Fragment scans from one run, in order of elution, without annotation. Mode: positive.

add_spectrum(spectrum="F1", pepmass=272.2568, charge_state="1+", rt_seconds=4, mass=[81.0711,87.0452,90.0048,90.0564,95.0871,97.1028,109.1026,240.2319,241.2354,254.2523,255.2351,272.2608], int=[5,6,4,4,16,3,5,100,35,20,18,17])

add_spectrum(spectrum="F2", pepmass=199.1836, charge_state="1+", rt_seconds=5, mass=[75.1008,81.0705,83.0861,85.0655,93.0712,95.0505,95.0861,97.0658,97.1024,100.0771,107.0871,109.1026,111.1181,114.0566,121.1026,126.9737,140.0468,141.0563,155.0717,169.0519,181.0858,199.1811], int=[13,26,40,10,18,23,26,8,20,57,21,16,15,27,22,16,40,17,14,36,34,100])

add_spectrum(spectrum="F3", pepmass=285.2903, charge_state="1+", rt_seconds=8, mass=[85.1022,95.0866,183.1763,240.2318,241.2351,253.0882,258.8949,262.8813,263.8809,281.8911,285.2896], int=[2,2,3,100,19,3,7,6,5,5,82])

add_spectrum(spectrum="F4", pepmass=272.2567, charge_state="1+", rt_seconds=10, mass=[83.0866,85.1023,87.0453,95.0867,109.1023,127.8796,134.9056,136.9618,148.8706,240.2316,241.2355,254.2518,255.1794,255.2356,256.2375], int=[4,7,16,8,6,4,4,4,4,100,44,17,5,25,6])

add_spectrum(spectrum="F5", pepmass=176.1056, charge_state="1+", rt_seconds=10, mass=[82.0530,83.0615,86.0251,87.0446,88.0230,91.0553,93.0459,94.0529,95.0610,105.0707,108.0685,120.0566,121.0657,121.1026,131.0868,134.0712,135.0791,136.0840,149.0612,149.0972,161.0840,176.1055], int=[56,4,13,19,15,4,4,27,23,3,17,4,4,4,4,43,99,4,3,9,13,100])

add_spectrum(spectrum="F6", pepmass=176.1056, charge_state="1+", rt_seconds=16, mass=[82.0538,83.0572,83.0617,86.0249,87.0454,88.0229,89.0609,93.0458,94.0529,95.0617,107.0500,108.0684,120.0571,121.1022,134.0713,135.0791,136.0841,149.0247,149.0607,153.0911,161.0837,176.1054], int=[31,2,8,7,12,11,2,8,18,12,3,17,3,2,41,100,7,3,2,3,9,81])

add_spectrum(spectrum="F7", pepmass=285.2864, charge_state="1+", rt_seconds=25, mass=[81.0709,83.0865,85.1026,89.0608,95.0869,97.1023,103.0764,109.1022,183.1760,240.2317,241.2355,285.2898], int=[3,6,8,3,7,3,3,3,3,100,23,66])

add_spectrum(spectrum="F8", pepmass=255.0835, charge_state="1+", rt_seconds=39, mass=[81.0712,84.0822,84.9609,87.0453,89.0610,95.0505,95.0868,97.0663,99.0455,107.0870,109.0663,109.1027,113.9652,126.0929,140.0681,151.0768,165.0894,187.0078,215.0030,215.0587,233.0735,237.0778], int=[48,43,34,44,41,55,52,40,35,35,46,32,38,38,100,33,71,49,35,66,39,45])

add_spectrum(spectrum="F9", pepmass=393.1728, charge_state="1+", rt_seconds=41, mass=[149.0232,150.0265,151.0305,167.0366,393.1725], int=[11,5,1,1,100])

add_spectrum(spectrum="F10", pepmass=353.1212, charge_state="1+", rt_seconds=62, mass=[82.1155,84.0817,85.0294,95.0504,99.0450,110.0726,125.0979,140.0694,143.1081,183.1012,213.0237,222.2757,231.0331,353.1205], int=[2,2,3,2,2,2,3,3,2,4,2,2,2,100])

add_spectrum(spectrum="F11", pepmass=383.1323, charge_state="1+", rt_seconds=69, mass=[85.0303,97.0649,101.0600,140.0680,181.0864,185.0448,213.8093,217.1789,220.0740,221.0452,221.0816,222.0847,223.0601,225.1125,321.3793,383.1375], int=[1,1,1,38,5,11,1,1,8,2,12,2,2,7,2,100])

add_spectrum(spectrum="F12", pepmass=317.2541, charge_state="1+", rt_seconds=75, mass=[84.0820,86.0970,99.0454,116.0720,139.0404,142.1245,159.0763,185.1306,200.1060,211.1801,212.1642,213.1676,216.1237,217.1288,256.2135,256.2379,257.1839,257.1965,257.2214,258.2256,259.1184,300.1915], int=[4,5,3,3,3,4,6,2,4,16,61,9,5,3,2,43,4,5,100,21,4,7])

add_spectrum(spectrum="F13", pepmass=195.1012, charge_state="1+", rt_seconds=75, mass=[81.0704,89.0602,93.0702,95.0497,99.0446,105.0713,107.0857,109.0662,121.1026,123.0820,131.0871,133.0859,135.0440,135.0805,137.0596,149.0961,151.0393,151.0753,153.0928,177.0909,179.0690,195.1041], int=[12,82,17,18,16,12,42,22,14,12,18,20,26,30,34,47,14,27,15,31,28,100])

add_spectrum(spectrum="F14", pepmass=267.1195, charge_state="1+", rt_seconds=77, mass=[81.0709,85.0660,89.0606,95.0504,95.0866,99.0453,103.0404,109.0654,123.0818,136.0626,141.0931,145.1024,207.1017,209.0784,227.0022,233.0810,244.8890,245.0105,249.1167,249.1507,251.0925,251.1296], int=[15,7,10,8,9,21,20,13,21,10,8,7,22,42,8,7,24,100,8,8,8,9])

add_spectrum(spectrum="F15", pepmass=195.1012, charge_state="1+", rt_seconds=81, mass=[89.0602,93.0704,95.0494,99.0443,105.0702,107.0857,109.0663,121.1013,123.0805,131.0856,133.0861,133.1012,135.0457,135.0803,137.0596,149.0959,151.0389,151.0774,153.0930,177.0909,179.0694,195.1039], int=[58,14,12,22,13,34,21,12,13,21,16,13,25,34,28,39,11,25,16,36,23,100])

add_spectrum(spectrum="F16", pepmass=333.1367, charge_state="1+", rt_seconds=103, mass=[137.0596,138.0630,139.0389,167.0701,168.0734,271.0981,275.1096,283.0961,288.0985,303.1414], int=[90,9,2,100,11,2,9,3,7,43])

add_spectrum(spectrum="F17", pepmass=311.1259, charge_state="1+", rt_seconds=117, mass=[95.0495,99.0454,135.0441,151.0389,183.0830,199.0758,211.0751,212.0785,225.0908,233.0957,235.0755,237.0905,249.0904,251.1063,253.0854,254.0888,257.0957,265.1218,269.1168,275.1061,276.1142,293.1210], int=[3,2,2,9,4,3,100,18,20,3,3,3,4,9,21,4,4,2,6,9,2,3])

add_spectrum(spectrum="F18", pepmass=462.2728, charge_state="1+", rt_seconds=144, mass=[77.0059,89.0602,95.0163,96.0155,121.0317,137.0597,145.0679,146.0704,147.0471,148.0487,149.0432,165.0576,189.0939,191.0732,192.0755,235.0992,409.2242,410.2273], int=[16,3,54,2,10,4,27,2,100,8,2,11,11,25,3,5,8,2])

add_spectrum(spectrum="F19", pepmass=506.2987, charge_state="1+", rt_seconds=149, mass=[77.0059,89.0601,95.0163,96.0155,121.0316,145.0678,146.0694,147.0470,148.0488,149.0429,165.0576,177.1634,181.0494,189.0939,191.0731,192.0749,235.0991,311.1262,329.1018,453.2508], int=[15,3,53,3,9,21,2,100,8,2,10,4,2,11,26,3,7,4,3,5])

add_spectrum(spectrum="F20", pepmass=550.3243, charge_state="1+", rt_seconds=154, mass=[77.0058,89.0601,95.0163,96.0153,117.0910,121.0316,145.0677,146.0702,147.0470,148.0493,165.0575,181.0495,189.0938,191.0731,192.0749,235.0990,236.1010,267.1562,307.1505,497.2764], int=[16,4,63,3,2,9,24,2,100,9,14,2,11,29,3,9,2,4,3,4])

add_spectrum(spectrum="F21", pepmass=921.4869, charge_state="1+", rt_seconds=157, mass=[889.4753,921.4863], int=[1,100])

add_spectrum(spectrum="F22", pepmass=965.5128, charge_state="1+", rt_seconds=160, mass=[965.5125], int=[100])

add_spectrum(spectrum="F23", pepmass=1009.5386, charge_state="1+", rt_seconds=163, mass=[1007.5341,1009.5387], int=[1,100])

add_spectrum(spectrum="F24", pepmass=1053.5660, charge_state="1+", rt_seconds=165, mass=[1053.5649], int=[100])

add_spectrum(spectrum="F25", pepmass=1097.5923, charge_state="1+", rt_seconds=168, mass=[1097.5913], int=[100])

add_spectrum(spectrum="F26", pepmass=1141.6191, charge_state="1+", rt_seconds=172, mass=[181.0508,1141.6174], int=[1,100])

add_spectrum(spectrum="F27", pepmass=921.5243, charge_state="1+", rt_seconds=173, mass=[181.0497,921.5223], int=[1,100])

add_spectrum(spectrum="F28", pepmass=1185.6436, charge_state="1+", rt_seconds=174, mass=[81.0345,181.0492,679.2475,885.2201,1185.6433], int=[1,4,1,1,100])

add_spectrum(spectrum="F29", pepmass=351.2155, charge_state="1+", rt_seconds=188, mass=[81.0704,85.0653,93.0702,95.0495,95.0869,99.0444,107.0857,109.0650,111.0805,119.0870,121.1027,123.0805,125.0976,135.0805,149.0960,153.0909,165.0908,235.0941,251.1253,293.1770,333.2103,351.2202], int=[4,3,3,3,4,6,4,6,3,3,3,5,5,3,4,4,4,4,3,4,5,100])

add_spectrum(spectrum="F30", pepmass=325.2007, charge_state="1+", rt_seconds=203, mass=[81.0704,83.0497,93.0702,95.0495,95.0859,97.0651,99.0444,107.0858,109.0650,109.1014,111.0806,119.0856,121.1013,123.0805,125.0961,127.1118,133.1010,135.0805,151.1116,289.1788,307.1909,325.2040], int=[54,48,61,50,69,49,100,85,70,50,52,48,46,81,77,47,53,57,42,52,42,70])

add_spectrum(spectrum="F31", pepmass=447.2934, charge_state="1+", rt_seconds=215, mass=[81.0705,83.0861,93.0703,95.0496,95.0858,97.0652,97.1025,99.0443,107.0869,109.0649,109.1013,111.0807,123.0805,125.0961,127.0756,133.1012,149.0979,227.1269,245.1420,333.1719,431.2372,447.2921], int=[1,1,1,1,1,1,1,1,1,1,1,1,1,2,1,1,1,1,1,1,1,100])

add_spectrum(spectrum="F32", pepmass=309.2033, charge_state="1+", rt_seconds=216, mass=[81.0704,83.0497,93.0712,95.0859,99.0444,105.0701,107.0506,107.0857,109.0662,119.0856,121.1012,123.0805,125.0976,133.0647,137.0596,147.0803,149.0980,161.0596,162.0673,163.1115,235.0749,291.2000], int=[48,34,49,42,70,51,75,51,50,38,40,58,53,71,100,43,35,46,85,41,50,68])

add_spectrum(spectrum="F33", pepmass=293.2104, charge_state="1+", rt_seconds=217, mass=[81.0704,93.0703,95.0859,99.0444,99.0808,105.0702,107.0858,109.0651,109.1014,119.0857,121.1013,123.0807,125.0961,127.0754,127.1118,133.1011,145.1011,147.1166,149.0960,153.0907,209.1169,275.2045], int=[71,70,83,55,58,59,93,60,51,70,62,70,58,52,65,62,52,60,60,50,85,100])

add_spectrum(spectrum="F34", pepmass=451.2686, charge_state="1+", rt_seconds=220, mass=[89.0586,93.0687,99.0428,107.0841,109.0633,123.0788,125.0945,137.0596,165.0896,251.1251,252.1289,291.1564,309.1666,335.1823,336.1856,349.1975,377.1925,378.1948,393.2239,394.2275,433.2567,451.2676], int=[2,2,3,2,2,2,3,4,3,9,2,2,9,47,10,3,7,2,16,4,7,100])

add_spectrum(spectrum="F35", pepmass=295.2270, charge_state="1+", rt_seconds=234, mass=[81.0704,93.0703,95.0859,97.1015,99.0444,99.0808,105.0700,107.0494,107.0857,109.0662,109.1014,119.0856,121.1012,123.0804,125.0962,133.0647,133.1010,135.1184,147.0438,151.1114,277.2204,295.2314], int=[100,79,93,43,44,57,54,55,84,50,74,54,64,52,65,57,57,44,63,50,100,55])

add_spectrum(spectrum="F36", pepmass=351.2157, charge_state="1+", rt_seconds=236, mass=[81.0704,85.0653,93.0704,95.0495,95.0859,99.0454,107.0858,109.0650,109.1015,111.0807,119.0858,121.1027,123.0805,125.0961,133.1028,135.0804,149.0961,153.0929,165.0931,209.1167,333.2106,351.2201], int=[11,7,13,7,12,12,10,9,8,9,9,9,10,9,9,7,9,7,7,10,8,100])

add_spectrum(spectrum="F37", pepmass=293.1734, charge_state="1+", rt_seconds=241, mass=[81.0704,93.0703,95.0495,95.0859,99.0443,99.0807,105.0701,107.0857,109.0649,109.1013,111.0806,119.0856,121.1011,123.0805,133.1011,135.0801,147.1166,149.0959,151.1116,275.1678,275.2044,293.1772], int=[49,58,32,58,55,45,39,66,44,40,33,40,43,49,45,31,45,45,40,37,39,100])

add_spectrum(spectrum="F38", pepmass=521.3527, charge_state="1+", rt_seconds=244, mass=[81.0704,83.0497,89.0602,93.0704,95.0495,95.0859,97.0654,99.0443,107.0857,109.0649,109.1014,121.1011,123.0425,123.0803,125.0961,133.0857,135.0806,137.0598,143.1066,145.1009,149.0961,521.3505], int=[4,4,8,4,5,5,4,5,7,5,5,4,4,5,7,5,4,4,4,4,5,100])

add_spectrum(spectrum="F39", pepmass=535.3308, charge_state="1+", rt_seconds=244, mass=[81.0704,83.0859,89.0602,93.0702,99.0444,107.0857,111.0809,123.0807,125.0961,133.0858,137.0596,149.0956,227.1265,251.1252,335.1829,379.2090,393.2267,401.2165,419.2445,477.2841,517.3185,535.3281], int=[4,4,9,4,4,6,4,4,7,6,7,4,4,4,8,4,4,4,4,4,6,100])

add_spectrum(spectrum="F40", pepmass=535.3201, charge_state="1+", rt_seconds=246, mass=[81.0704,89.0601,93.0703,95.0494,99.0445,107.0857,109.0651,109.1012,121.1013,123.0805,125.0962,133.0858,137.0596,143.1063,184.0732,227.1270,333.2071,335.1822,393.2253,419.2429,477.2832,517.3154], int=[58,100,60,42,49,79,47,43,42,49,90,66,77,47,50,55,45,69,43,65,70,44])

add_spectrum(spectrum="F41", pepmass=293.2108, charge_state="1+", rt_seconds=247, mass=[81.0704,93.0703,95.0495,95.0859,99.0808,105.0702,107.0858,109.0650,109.1014,119.0856,121.1012,123.0805,125.0961,133.1011,135.1167,137.0960,147.1166,149.0959,151.1116,163.1115,275.2046,277.2202], int=[49,55,68,52,41,31,57,29,40,33,38,36,32,37,35,30,29,38,100,31,55,47])

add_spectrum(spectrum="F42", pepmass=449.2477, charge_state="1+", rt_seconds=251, mass=[81.0704,83.0497,93.0712,95.0859,99.0443,107.0857,109.0651,109.1026,119.0857,123.0806,125.0961,133.1011,135.0820,137.0595,165.0902,189.1143,191.1045,193.1200,227.1308,333.0942,351.2199,415.2341], int=[52,42,55,54,49,69,50,51,43,55,98,43,41,100,47,42,51,100,64,48,57,44])

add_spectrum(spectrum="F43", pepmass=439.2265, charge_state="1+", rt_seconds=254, mass=[81.0704,93.0702,95.0494,95.0858,99.0443,107.0857,109.0649,109.1012,119.0869,121.1012,123.0804,125.0960,133.1012,149.0959,163.1115,195.1022,211.0936,213.1116,227.1275,251.1292,267.1242,439.2279], int=[8,9,7,12,6,9,7,8,6,6,7,9,6,8,8,8,11,8,10,7,7,100])

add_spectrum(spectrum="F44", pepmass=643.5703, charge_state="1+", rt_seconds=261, mass=[240.2317,241.2350,301.2842,343.2949,344.2978], int=[100,18,7,11,3])

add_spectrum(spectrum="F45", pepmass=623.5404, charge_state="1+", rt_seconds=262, mass=[262.2137,263.2171,264.2293,308.2425,323.2664,324.2696], int=[80,15,3,3,100,22])

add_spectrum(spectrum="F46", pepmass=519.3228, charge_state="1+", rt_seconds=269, mass=[81.0703,83.0496,89.0603,93.0704,95.0495,95.0860,97.0653,97.1016,99.0443,105.0703,107.0857,109.0651,109.1014,111.0806,119.0857,121.1014,123.0806,125.0962,133.1011,135.0804,149.0957,163.1114], int=[61,43,38,57,54,70,41,35,70,44,89,56,56,51,40,52,41,100,45,38,49,40])

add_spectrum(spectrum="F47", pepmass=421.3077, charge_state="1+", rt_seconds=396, mass=[83.0869,85.1024,87.0451,89.0602,110.0727,133.0875,151.0985,152.9965,171.1390,180.9921,195.1254,309.1833,310.1906,357.2129,365.2474,366.2504,405.3620,421.3096], int=[1,1,1,5,1,2,2,1,1,4,2,4,1,2,17,5,1,100])

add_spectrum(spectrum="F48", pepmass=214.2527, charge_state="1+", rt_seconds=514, mass=[81.0709,84.9609,95.0870,105.0708,114.0924,148.9788,149.9619,157.0282,158.9296,176.9406,183.9157,192.9511,193.0057,204.9348,214.2527], int=[4,11,11,3,3,3,3,44,6,11,3,30,11,4,100])

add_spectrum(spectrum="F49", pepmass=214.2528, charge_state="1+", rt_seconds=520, mass=[80.9492,84.9609,95.0865,102.9714,157.0258,158.9293,164.9859,176.9411,178.1245,192.9482,193.0053,194.9515,203.9405,204.9173,204.9360,214.2526], int=[3,10,4,3,36,5,3,14,3,22,6,4,3,4,5,100])

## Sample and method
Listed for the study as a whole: Homo sapiens, environmental samples
MS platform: Orbitrap (Q-Exactive)
Study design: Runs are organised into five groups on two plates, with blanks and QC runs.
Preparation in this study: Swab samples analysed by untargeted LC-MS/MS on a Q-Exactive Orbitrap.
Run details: material: swab
